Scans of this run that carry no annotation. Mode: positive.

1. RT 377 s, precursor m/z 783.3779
**abundant (over 30%)** 184.0728
**less abundant (10 to 30%)** 185.0753,781.0648
**low abundance (up to 10%)** 86.0972,124.9994,184.8504,184.8637,184.9600,497.3421

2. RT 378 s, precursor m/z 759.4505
**abundant (over 30%)** 184.0735,185.0757
**less abundant (10 to 30%)** 757.1434
**low abundance (up to 10%)** 86.0978,125.0002,184.8514,184.8638,184.9605,496.3399,497.3445,576.5074

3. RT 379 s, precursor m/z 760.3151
**abundant (over 30%)** 184.0732,185.0762
**less abundant (10 to 30%)** 186.0778
**low abundance (up to 10%)** 124.9997,758.1445

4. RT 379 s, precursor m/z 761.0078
**abundant (over 30%)** 184.0736
**less abundant (10 to 30%)** 185.0765,186.0777
**low abundance (up to 10%)** 124.9994

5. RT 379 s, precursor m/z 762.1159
**abundant (over 30%)** 184.0734,185.0763,760.5762
**less abundant (10 to 30%)** 186.0773
**low abundance (up to 10%)** 124.9995,187.0811,760.1373

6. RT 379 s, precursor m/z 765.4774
**abundant (over 30%)** 580.5380,624.5073,761.5767,762.5807
**less abundant (10 to 30%)** 579.5352
**low abundance (up to 10%)** 184.0732,185.0760,186.0777,623.5040,748.5505

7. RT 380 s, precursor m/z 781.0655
**abundant (over 30%)** 184.0724,624.5049,765.5287
**less abundant (10 to 30%)** 579.5339,580.5376,597.4863,598.4880,721.4797,722.4797,758.5701
**low abundance (up to 10%)** 146.9813,575.5079,576.5055,623.5019,745.4801,759.5750,760.5750,761.5775,762.5733,762.5951

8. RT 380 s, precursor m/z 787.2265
**abundant (over 30%)** 184.0722,780.5509,781.5575
**less abundant (10 to 30%)** 185.0764,186.0774,598.4874,722.4814,758.5710,781.6171,782.5691
**low abundance (up to 10%)** 187.0829,575.5084,576.5103,579.5369,580.5403,597.4866,621.4807,624.5108,721.4816,745.4730,759.5751,760.5787,761.5626,765.5350,765.5724,783.5687,784.5753,785.5848

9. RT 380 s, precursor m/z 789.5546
**abundant (over 30%)** 787.5945
**less abundant (10 to 30%)** 184.0738,781.5555,786.5867
**low abundance (up to 10%)** 185.0751,186.0776,478.3326,502.3281,526.3311,575.5086,598.4861,721.4760,758.5719,780.5501,781.6245,782.5666

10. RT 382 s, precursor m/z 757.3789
**abundant (over 30%)** 184.0730,579.5346
**low abundance (up to 10%)** 124.9990,185.0760

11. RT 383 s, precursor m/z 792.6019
**abundant (over 30%)** 184.0730,579.5350,651.5273,758.5698,759.5719
**less abundant (10 to 30%)** 783.5731,784.5842
**low abundance (up to 10%)** 185.0756,649.5235,650.5214,751.5514,760.5757,768.5792,782.5710,785.5878

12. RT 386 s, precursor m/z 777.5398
**abundant (over 30%)** 478.3236,502.3298,579.5358,664.2688,777.5370
**less abundant (10 to 30%)** 184.0725,420.2629,575.5074,597.5482,605.5506,605.5757,615.5511,636.5075,759.5609
**low abundance (up to 10%)** 125.0003,185.0786,265.2664,282.2732,337.2035,443.2441,478.3689,479.3417,503.3417,575.4973,664.3190,760.5881

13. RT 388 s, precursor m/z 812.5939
**abundant (over 30%)** 184.0730,808.5844,812.6002
**low abundance (up to 10%)** 124.9995,185.0758,186.0768,187.0806,522.3542,627.5320,753.4929

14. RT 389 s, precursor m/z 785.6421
**abundant (over 30%)** 184.0734
**less abundant (10 to 30%)** 185.0761,783.0769
**low abundance (up to 10%)** 86.0976,125.0000,184.9608,746.5692

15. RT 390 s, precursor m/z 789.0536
**abundant (over 30%)** 184.0734,185.0766,186.0775
**low abundance (up to 10%)** 124.9996,187.0815,648.4983,758.5796,759.5710,785.5953,786.5937,786.6378

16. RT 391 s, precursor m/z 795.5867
**abundant (over 30%)** 579.5362
**less abundant (10 to 30%)** 778.5623,784.5861,795.5854
**low abundance (up to 10%)** 184.0728,626.5259,747.4984,785.5894,787.5988,788.6017,789.6045

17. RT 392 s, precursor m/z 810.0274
**abundant (over 30%)** 184.0734
**less abundant (10 to 30%)** 185.0764
**low abundance (up to 10%)** 124.9997,186.0776,806.9934

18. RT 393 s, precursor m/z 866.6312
**abundant (over 30%)** 808.5872,820.5873
**less abundant (10 to 30%)** 184.0729,866.6381

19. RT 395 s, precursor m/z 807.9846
**abundant (over 30%)** 184.0731
**less abundant (10 to 30%)** 805.9980
**low abundance (up to 10%)** 86.0973,124.9998,184.8505,184.9604,185.0712,185.1670,496.3393,789.6253,792.5914

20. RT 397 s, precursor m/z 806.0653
**abundant (over 30%)** 184.0736,796.5876
**low abundance (up to 10%)** 623.5041,747.4957,784.5846,785.5893

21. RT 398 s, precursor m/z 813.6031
**abundant (over 30%)** 813.6113
**less abundant (10 to 30%)** 184.0735
**low abundance (up to 10%)** 124.9999,185.0766,186.0780,187.0808,796.5869,797.5978,808.5912,809.9921,811.0071,811.6013

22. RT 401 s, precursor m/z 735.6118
**abundant (over 30%)** 184.0732
**less abundant (10 to 30%)** 185.0762
**low abundance (up to 10%)** 124.9997,733.2174

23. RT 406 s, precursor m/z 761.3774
**abundant (over 30%)** 184.0729,185.0752
**less abundant (10 to 30%)** 759.1521
**low abundance (up to 10%)** 86.0977,124.9999,184.8508,184.8634,184.9595,496.3392,497.3423,578.5215,744.5920

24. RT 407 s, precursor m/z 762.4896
**abundant (over 30%)** 184.0733,185.0761
**less abundant (10 to 30%)** 186.0779
**low abundance (up to 10%)** 124.9997,760.1516

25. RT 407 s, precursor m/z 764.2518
**abundant (over 30%)** 184.0730,185.0759,186.0770
**less abundant (10 to 30%)** 579.5376
**low abundance (up to 10%)** 187.0804,760.5819,762.1576,762.6046

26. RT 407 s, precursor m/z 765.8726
**abundant (over 30%)** 184.0726,763.5938
**less abundant (10 to 30%)** 185.0754,186.0772,579.5325,580.5383,625.5200
**low abundance (up to 10%)** 187.0804,623.5055,762.5883,763.1523

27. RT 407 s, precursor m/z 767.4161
**abundant (over 30%)** 184.0728,626.5224,763.5936,764.5980,765.6019
**less abundant (10 to 30%)** 580.5424,625.5214
**low abundance (up to 10%)** 185.0773,186.0780,187.0838,478.3277,578.5186,579.5320,624.5279,758.5634,760.5879,764.5359

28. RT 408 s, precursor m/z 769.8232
**abundant (over 30%)** 184.0734,760.5878,761.5899
**less abundant (10 to 30%)** 185.0761,762.5933,767.5766
**low abundance (up to 10%)** 626.5252,628.5394,764.5985

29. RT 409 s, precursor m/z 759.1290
**abundant (over 30%)** 184.0732
**low abundance (up to 10%)** 124.9994,185.0759

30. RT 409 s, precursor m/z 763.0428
**abundant (over 30%)** 184.0736
**less abundant (10 to 30%)** 185.0765,186.0776
**low abundance (up to 10%)** 124.9996,758.5671,759.5727

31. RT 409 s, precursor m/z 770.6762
**abundant (over 30%)** 184.0731,762.5908,763.5930
**low abundance (up to 10%)** 185.0759,186.0767,629.5432,760.5813,761.5879,768.1295

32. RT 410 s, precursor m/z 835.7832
**abundant (over 30%)** 184.0731
**less abundant (10 to 30%)** 185.0758,832.9308
**low abundance (up to 10%)** 86.0975,124.9999,184.9605,783.5767

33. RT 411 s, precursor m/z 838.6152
**abundant (over 30%)** 838.6176
**less abundant (10 to 30%)** 184.0730,835.6035
**low abundance (up to 10%)** 124.9995,185.0757,186.0770,836.6074

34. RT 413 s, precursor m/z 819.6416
**abundant (over 30%)** 184.0728,810.6014,811.6049
**less abundant (10 to 30%)** 812.6069

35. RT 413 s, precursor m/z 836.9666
**abundant (over 30%)** 184.0728
**less abundant (10 to 30%)** 185.0761,810.5991,811.6009
**low abundance (up to 10%)** 124.9993,186.0765,812.6047

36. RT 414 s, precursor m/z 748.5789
**abundant (over 30%)** 184.0728,745.6206,748.5826
**low abundance (up to 10%)** 125.0012,604.5408,745.5468

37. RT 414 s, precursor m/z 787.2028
**abundant (over 30%)** 184.0727
**less abundant (10 to 30%)** 185.0751
**low abundance (up to 10%)** 86.0972,124.9995,184.9601,524.3674,785.0814

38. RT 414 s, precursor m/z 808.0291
**abundant (over 30%)** 184.0729,787.6035
**less abundant (10 to 30%)** 185.0753,786.6012
**low abundance (up to 10%)** 124.9992,625.5166,749.5018,788.6057

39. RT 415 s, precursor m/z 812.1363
**abundant (over 30%)** 184.0731
**less abundant (10 to 30%)** 185.0760
**low abundance (up to 10%)** 86.0972,124.9996,186.0773,808.5841,809.0000,810.0018,810.5914

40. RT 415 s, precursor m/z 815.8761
**abundant (over 30%)** 813.6102
**less abundant (10 to 30%)** 184.0729,185.0760
**low abundance (up to 10%)** 186.0765

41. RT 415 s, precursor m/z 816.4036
**abundant (over 30%)** 184.0724,813.6112
**less abundant (10 to 30%)** 185.0768,186.0768,786.6149,810.5939,811.6086
**low abundance (up to 10%)** 187.0770,188.0857,786.5806,787.5895,787.6190,788.6077,812.5978,813.0183

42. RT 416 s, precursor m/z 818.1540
**abundant (over 30%)** 184.0735,813.6077,815.6147,816.6168
**less abundant (10 to 30%)** 506.3641,526.3259,677.5558,786.5948,810.6019,811.6057
**low abundance (up to 10%)** 186.0778,341.3064,502.3312,503.3636,506.3144,507.3551,507.3724,527.3334,603.5292,633.5410,634.5378,689.2652,760.5830,787.6072,808.5775,809.0612,812.6159,816.0031

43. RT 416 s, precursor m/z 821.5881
**abundant (over 30%)** 184.0729,810.6005,811.6024,818.6049
**less abundant (10 to 30%)** 649.5164,773.5155,813.6102,815.6108,816.6060
**low abundance (up to 10%)** 185.0757,502.3233,506.3594,507.3599,526.3267,603.5479,650.5332,652.5393,677.5414,677.5630,774.5294,786.6044,787.6060,812.6032,814.6309,815.6469,818.0721

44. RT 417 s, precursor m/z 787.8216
**abundant (over 30%)** 184.0729,185.0752
**less abundant (10 to 30%)** 785.0847
**low abundance (up to 10%)** 86.0975,124.9998,184.8507,184.8630,184.9598,524.3702,525.3734,604.5370

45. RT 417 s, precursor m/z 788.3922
**abundant (over 30%)** 184.0732,185.0762
**less abundant (10 to 30%)** 186.0777
**low abundance (up to 10%)** 124.9996,786.0814

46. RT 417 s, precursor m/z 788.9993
**abundant (over 30%)** 184.0734
**less abundant (10 to 30%)** 185.0764,186.0775
**low abundance (up to 10%)** 124.9995,786.0828

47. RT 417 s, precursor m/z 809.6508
**abundant (over 30%)** 184.0735,809.6494
**less abundant (10 to 30%)** 788.6082
**low abundance (up to 10%)** 124.9998,185.0763,626.5199,750.5145,786.6034,789.6111

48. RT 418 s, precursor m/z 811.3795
**abundant (over 30%)** 184.0730
**less abundant (10 to 30%)** 185.0756,809.0056
**low abundance (up to 10%)** 86.0974,124.9996,184.9604,525.3745,811.3715

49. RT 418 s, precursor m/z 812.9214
**abundant (over 30%)** 184.0731,185.0762
**less abundant (10 to 30%)** 186.0777
**low abundance (up to 10%)** 124.9994,810.0023

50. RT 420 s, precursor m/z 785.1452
**abundant (over 30%)** 184.0724
**less abundant (10 to 30%)** 299.0617,536.1668
**low abundance (up to 10%)** 185.0752,344.9725,359.0285,415.0381,503.1062,519.1423,782.5747

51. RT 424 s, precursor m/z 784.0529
**abundant (over 30%)** 184.0728
**less abundant (10 to 30%)** 750.5441
**low abundance (up to 10%)** 185.0760,364.2616,387.2906,609.5254,760.5837,782.0709

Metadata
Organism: Mus musculus
Study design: Mouse dams were fed control, Mediterranean or Western high-fat diets, with or without bisphenol A, before and during pregnancy and lactation. Offspring were weaned onto control diet and their plasma was profiled by untargeted LC-MS at 10 months. The study asks whether prenatal diet affects metabolic programming.
Material: plasma
Treatment: maternal control diet plus BPA
Time: 10 months
Study: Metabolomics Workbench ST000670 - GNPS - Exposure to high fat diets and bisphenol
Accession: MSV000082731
